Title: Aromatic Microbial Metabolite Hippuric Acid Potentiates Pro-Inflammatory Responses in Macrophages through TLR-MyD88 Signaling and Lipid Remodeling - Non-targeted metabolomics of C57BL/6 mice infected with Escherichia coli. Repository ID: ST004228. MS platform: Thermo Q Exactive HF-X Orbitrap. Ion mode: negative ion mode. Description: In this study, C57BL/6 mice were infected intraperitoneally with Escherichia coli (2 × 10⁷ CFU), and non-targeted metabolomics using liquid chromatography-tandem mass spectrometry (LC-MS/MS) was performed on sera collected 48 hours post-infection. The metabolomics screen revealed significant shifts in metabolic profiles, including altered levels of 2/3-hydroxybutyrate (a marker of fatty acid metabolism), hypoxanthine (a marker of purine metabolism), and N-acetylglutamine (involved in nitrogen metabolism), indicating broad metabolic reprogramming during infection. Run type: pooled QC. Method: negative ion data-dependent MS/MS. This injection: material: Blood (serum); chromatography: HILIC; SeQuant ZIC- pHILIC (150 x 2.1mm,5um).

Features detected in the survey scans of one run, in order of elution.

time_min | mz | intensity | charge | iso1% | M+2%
18.92 | 91.0221 | 4.8e6 | - | - | -
18.92 | 138.0197 | 3.4e6 | - | - | -
18.95 | 116.9285 | 6.0e6 | - | - | -
18.95 | 93.0346 | 4.1e6 | - | - | -
18.98 | 91.0221 | 4.9e6 | - | - | -
18.98 | 94.9930 | 1.3e6 | - | - | -
19.01 | 90.9336 | 5.0e5 | - | - | -
19.06 | 90.0098 | 2.5e6 | - | - | -
19.07 | 94.9807 | 6.5e6 | - | - | -
19.10 | 101.0608 | 2.7e6 | - | - | -
19.10 | 87.0452 | 2.0e6 | - | - | -
19.10 | 117.9287 | 1.0e6 | - | - | -
19.11 | 194.9060 | 5.6e6 | - | - | -
19.13 | 90.0098 | 6.0e6 | - | - | -
19.13 | 138.0197 | 3.4e6 | - | - | -
19.13 | 157.1234 | 3.1e6 | - | - | -
19.13 | 161.9137 | 9.8e5 | - | - | -
19.14 | 195.9059 | 9.2e5 | - | - | -
19.14 | 93.0014 | 7.3e5 | - | - | -
19.16 | 121.0295 | 2.6e6 | - | - | -
19.16 | 73.0295 | 1.6e6 | - | - | -
19.17 | 100.9856 | 5.0e5 | - | - | -
19.17 | 91.0132 | 3.9e5 | - | - | -
19.20 | 121.0295 | 2.5e6 | - | - | -
19.20 | 84.0091 | 2.1e6 | - | - | -
19.20 | 117.9287 | 1.1e6 | - | - | -
19.22 | 93.0346 | 5.0e6 | - | - | -
19.22 | 91.0221 | 5.0e6 | - | - | -
19.23 | 73.0295 | 1.6e6 | - | - | -
19.23 | 94.9930 | 8.2e5 | - | - | -
19.25 | 163.1129 | 3.1e6 | - | - | -
19.25 | 146.9660 | 1.4e6 | - | - | -
19.28 | 138.0197 | 4.1e6 | - | - | -
19.28 | 101.0608 | 3.1e6 | - | - | -
19.28 | 115.0765 | 3.1e6 | - | - | -
19.28 | 121.0295 | 2.9e6 | - | - | -
19.28 | 87.0452 | 2.3e6 | - | - | -
19.28 | 129.0921 | 1.5e6 | - | - | -
19.31 | 93.0014 | 8.2e5 | - | - | -
19.32 | 112.9856 | 7.2e5 | - | - | -
19.34 | 93.0345 | 5.8e6 | - | - | -
19.34 | 161.9137 | 1.7e6 | - | - | -
19.34 | 164.1161 | 1.0e6 | 1 | 5 | -
19.34 | 205.1598 | 5.1e5 | 1 | 13 | -
19.35 | 118.9182 | 7.8e5 | - | - | -
19.36 | 115.0400 | 5.1e5 | - | - | -
19.36 | 76.9701 | 4.5e5 | - | - | -
19.38 | 138.0196 | 4.3e6 | - | - | -
19.38 | 101.0608 | 3.5e6 | - | - | -
19.38 | 115.0764 | 3.4e6 | - | - | -
19.38 | 146.9659 | 2.8e6 | - | - | -
19.38 | 73.0295 | 1.9e6 | - | - | -
19.38 | 129.0921 | 1.6e6 | - | - | -
19.38 | 96.9697 | 9.5e5 | - | - | -
19.38 | 89.0244 | 8.7e5 | - | - | -
19.38 | 152.0353 | 4.7e5 | - | - | -
19.44 | 115.0764 | 3.2e6 | - | - | -
19.44 | 90.0098 | 1.2e6 | - | - | -
19.44 | 76.9700 | 4.6e5 | - | - | -
19.45 | 93.0346 | 6.0e6 | - | - | -
19.45 | 121.0294 | 2.9e6 | - | - | -
19.45 | 87.0451 | 2.6e6 | - | - | -
19.50 | 93.0346 | 6.6e6 | - | - | -
19.50 | 157.1234 | 3.9e6 | - | - | -
19.50 | 143.1077 | 3.3e6 | - | - | -
19.50 | 87.0452 | 2.7e6 | - | - | -
19.50 | 129.0921 | 1.7e6 | - | - | -
19.51 | 91.0221 | 5.7e6 | - | - | -
19.51 | 115.0764 | 3.3e6 | - | - | -
19.51 | 121.0295 | 3.1e6 | - | - | -
19.51 | 161.9137 | 2.1e6 | - | - | -
19.51 | 272.8835 | 1.7e6 | - | - | -
19.51 | 112.9856 | 9.0e5 | - | - | -
19.54 | 91.0301 | 2.9e6 | - | - | -
19.54 | 92.0255 | 2.7e6 | 1 | 3 | 8
19.54 | 145.0517 | 1.9e6 | - | - | -
19.54 | 73.0295 | 1.9e6 | - | - | -
19.54 | 163.0624 | 1.7e6 | - | - | -
19.54 | 118.9182 | 1.7e6 | - | - | -
19.54 | 123.0564 | 1.3e6 | - | - | -
19.54 | 108.0204 | 1.0e6 | - | - | -
19.54 | 86.0248 | 1.0e6 | - | - | -
19.54 | 131.0360 | 8.4e5 | - | - | -
19.54 | 159.0674 | 7.4e5 | - | - | -
19.54 | 111.0200 | 7.4e5 | - | - | -
19.54 | 98.0247 | 7.0e5 | - | - | -
19.54 | 171.0673 | 5.8e5 | - | - | -
19.54 | 157.0517 | 5.7e5 | - | - | -
19.54 | 66.0097 | 5.6e5 | - | - | -
19.54 | 76.9701 | 5.2e5 | - | - | -
19.54 | 137.0356 | 4.4e5 | - | - | -
19.55 | 89.0245 | 9.1e5 | - | - | -
19.58 | 91.0221 | 6.0e6 | - | - | -
19.58 | 294.8312 | 7.7e5 | 1 | 26 | 8
19.58 | 90.0098 | 7.6e5 | 1 | 3 | -
19.59 | 76.9700 | 5.2e5 | - | - | -
19.61 | 161.9136 | 2.3e6 | - | - | -
19.61 | 118.9182 | 1.7e6 | - | - | -
19.62 | 138.0196 | 4.4e6 | - | - | -
19.62 | 117.9287 | 1.4e6 | - | - | -
19.65 | 161.9137 | 2.3e6 | - | - | -
19.65 | 118.9182 | 1.8e6 | - | - | -
19.65 | 217.8540 | 4.9e5 | - | - | -
19.67 | 115.0764 | 3.6e6 | - | - | -
19.67 | 121.0295 | 3.2e6 | - | - | -
19.68 | 101.0608 | 3.9e6 | - | - | -
19.68 | 171.1391 | 1.6e6 | - | - | -
19.68 | 76.9701 | 5.9e5 | - | - | -
19.70 | 93.0346 | 6.5e6 | - | - | -
19.70 | 73.0295 | 2.1e6 | - | - | -
19.70 | 95.9801 | 5.5e5 | - | - | -
19.71 | 101.0609 | 3.9e6 | - | - | -
19.71 | 87.0452 | 2.9e6 | - | - | -
19.71 | 216.8539 | 2.3e6 | - | - | -
19.71 | 75.0088 | 5.3e5 | - | - | -
19.71 | 152.0353 | 5.2e5 | - | - | -
19.73 | 85.0295 | 3.9e5 | - | - | -
19.74 | 89.0245 | 1.0e6 | - | - | -
19.75 | 93.0013 | 9.0e5 | - | - | -
19.75 | 105.0557 | 4.3e5 | - | - | -
19.77 | 87.0452 | 2.8e6 | - | - | -
19.77 | 161.9137 | 2.3e6 | - | - | -
19.77 | 96.9697 | 1.1e6 | - | - | -
19.80 | 112.9856 | 1.5e6 | - | - | -
19.81 | 93.0346 | 6.1e6 | - | - | -
19.81 | 163.1129 | 1.2e6 | - | - | -
19.86 | 117.9286 | 1.4e6 | - | - | -
19.86 | 85.9996 | 6.4e5 | - | - | -
19.89 | 115.0401 | 6.2e5 | - | - | -
19.90 | 161.9136 | 2.4e6 | - | - | -
19.92 | 115.0764 | 3.8e6 | - | - | -
19.92 | 146.9659 | 2.6e6 | - | - | -
19.93 | 138.0197 | 4.4e6 | - | - | -
19.93 | 157.1234 | 4.1e6 | - | - | -
19.93 | 121.0295 | 3.4e6 | - | - | -
19.93 | 76.9700 | 5.6e5 | - | - | -
19.95 | 93.0346 | 6.3e6 | - | - | -
19.95 | 91.0221 | 6.2e6 | - | - | -
19.95 | 101.0608 | 4.1e6 | - | - | -
19.95 | 89.0244 | 1.1e6 | - | - | -
19.98 | 129.0921 | 1.9e6 | - | - | -
19.98 | 118.9182 | 1.3e6 | - | - | -
20.01 | 138.0196 | 4.3e6 | - | - | -
20.01 | 101.0608 | 4.1e6 | - | - | -
20.01 | 121.0295 | 3.2e6 | - | - | -
20.01 | 87.0452 | 3.0e6 | - | - | -
20.02 | 91.0221 | 6.4e6 | - | - | -
20.02 | 93.0346 | 6.2e6 | - | - | -
20.02 | 146.9660 | 2.7e6 | - | - | -
20.02 | 73.0295 | 2.1e6 | - | - | -
20.02 | 129.0921 | 2.0e6 | - | - | -
20.02 | 171.1391 | 1.7e6 | - | - | -
20.02 | 75.0087 | 1.1e6 | - | - | -
20.02 | 85.9997 | 6.7e5 | - | - | -
20.02 | 85.0295 | 4.0e5 | - | - | -
20.04 | 161.9136 | 2.5e6 | - | - | -
20.04 | 112.9856 | 1.7e6 | - | - | -
20.05 | 89.0244 | 1.1e6 | - | - | -
20.05 | 96.9697 | 9.6e5 | - | - | -
20.07 | 118.9181 | 1.2e6 | - | - | -
20.08 | 143.1077 | 3.9e6 | - | - | -
20.08 | 121.0294 | 3.2e6 | - | - | -
20.08 | 216.8538 | 1.8e6 | - | - | -
20.08 | 243.8994 | 1.1e6 | - | - | -
20.08 | 245.8948 | 4.2e5 | - | - | -
20.09 | 166.9937 | 7.1e5 | - | - | -
20.11 | 112.9856 | 1.8e6 | - | - | -
20.11 | 75.0087 | 1.1e6 | - | - | -
20.14 | 87.0451 | 3.0e6 | - | - | -
20.14 | 96.9697 | 9.3e5 | - | - | -
20.15 | 93.0345 | 6.3e6 | - | - | -
20.15 | 115.0764 | 4.0e6 | - | - | -
20.15 | 157.1233 | 3.9e6 | - | - | -
20.15 | 143.1077 | 3.8e6 | - | - | -
20.18 | 91.0220 | 6.2e6 | - | - | -
20.18 | 138.0196 | 4.4e6 | - | - | -
20.18 | 115.0764 | 4.0e6 | - | - | -
20.18 | 87.0451 | 3.0e6 | - | - | -
20.18 | 118.9181 | 1.2e6 | - | - | -
20.18 | 89.0244 | 1.2e6 | - | - | -
20.18 | 85.9996 | 7.9e5 | - | - | -
20.18 | 201.9062 | 5.2e5 | - | - | -
20.20 | 157.1233 | 4.0e6 | - | - | -
20.20 | 143.1076 | 3.9e6 | - | - | -
20.20 | 129.0920 | 2.0e6 | - | - | -
20.20 | 115.0400 | 5.1e5 | - | - | -
20.21 | 163.1128 | 7.2e5 | - | - | -
20.23 | 96.9697 | 9.6e5 | - | - | -
20.23 | 244.8973 | 4.3e5 | - | - | -
20.26 | 93.0346 | 6.1e6 | - | - | -
20.26 | 91.0221 | 5.9e6 | - | - | -
20.27 | 161.9136 | 2.3e6 | - | - | -
20.27 | 216.8539 | 1.6e6 | - | - | -
20.27 | 118.9182 | 1.1e6 | - | - | -
20.27 | 85.0295 | 4.4e5 | - | - | -
20.29 | 138.0196 | 4.3e6 | - | - | -
20.29 | 101.0607 | 4.2e6 | - | - | -
20.29 | 146.9659 | 3.0e6 | - | - | -
20.32 | 93.0346 | 6.3e6 | - | - | -
20.32 | 115.0765 | 4.0e6 | - | - | -
